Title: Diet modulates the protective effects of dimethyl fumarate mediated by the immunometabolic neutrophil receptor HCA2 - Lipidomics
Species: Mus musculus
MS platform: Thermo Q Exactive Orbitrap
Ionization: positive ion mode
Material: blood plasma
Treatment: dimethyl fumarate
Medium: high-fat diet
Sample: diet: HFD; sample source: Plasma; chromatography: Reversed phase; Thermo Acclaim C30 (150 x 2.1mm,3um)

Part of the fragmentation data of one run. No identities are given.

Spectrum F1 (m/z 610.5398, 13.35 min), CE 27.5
strong (>30%): 610.542
weak (<5%): 79.079 91.947 91.953 99.031 166.828 193.005 299.259 346.333 368.318

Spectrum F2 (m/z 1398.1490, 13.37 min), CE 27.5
strong (>30%): 146.982 627.533 751.521 810.597
medium (5-30%): 97.883 115.959 605.552 624.574 1042.718 1047.880

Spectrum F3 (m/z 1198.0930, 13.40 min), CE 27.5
strong (>30%): 610.542
weak (<5%): 91.954 609.533 611.544

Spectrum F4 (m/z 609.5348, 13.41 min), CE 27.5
strong (>30%): 609.535
medium (5-30%): 91.953
weak (<5%): 164.921 363.352 388.479

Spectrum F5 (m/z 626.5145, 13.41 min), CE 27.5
strong (>30%): 91.952 262.254
medium (5-30%): 86.945 159.120 213.166 266.773 558.610 574.070 593.202

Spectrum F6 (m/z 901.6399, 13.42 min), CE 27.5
strong (>30%): 184.074 650.589
medium (5-30%): 65.023 65.027 86.097 91.948 91.954 117.083 158.818 185.077 348.848 583.368 774.571 815.268 838.324

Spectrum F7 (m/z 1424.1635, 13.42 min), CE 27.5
strong (>30%): 146.982 653.545 784.815 1303.085

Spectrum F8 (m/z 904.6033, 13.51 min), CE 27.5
strong (>30%): 146.982 653.550 777.549
medium (5-30%): 86.097 91.949 111.890 147.875 222.962 532.292 532.688 631.566 836.603

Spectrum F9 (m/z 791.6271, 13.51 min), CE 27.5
strong (>30%): 184.074 264.269 265.273
medium (5-30%): 91.951 185.078 186.079 252.270 262.253 263.257 282.280 613.610
weak (<5%): 253.273 264.241 270.027 552.357 572.907

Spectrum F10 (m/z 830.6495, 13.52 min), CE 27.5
strong (>30%): 830.651
weak (<5%): 91.949 146.982 184.075 384.914 647.504

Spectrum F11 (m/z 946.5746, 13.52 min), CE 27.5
strong (>30%): 91.949 91.955 146.982 627.528 751.529 810.586
medium (5-30%): 86.097 115.897 468.675 590.008

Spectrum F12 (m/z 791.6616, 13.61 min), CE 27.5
strong (>30%): 184.074 264.270 265.273
medium (5-30%): 91.949 91.955 94.860 185.078 186.079 262.254 263.257
weak (<5%): 66.906 74.990 87.890 283.340 729.367
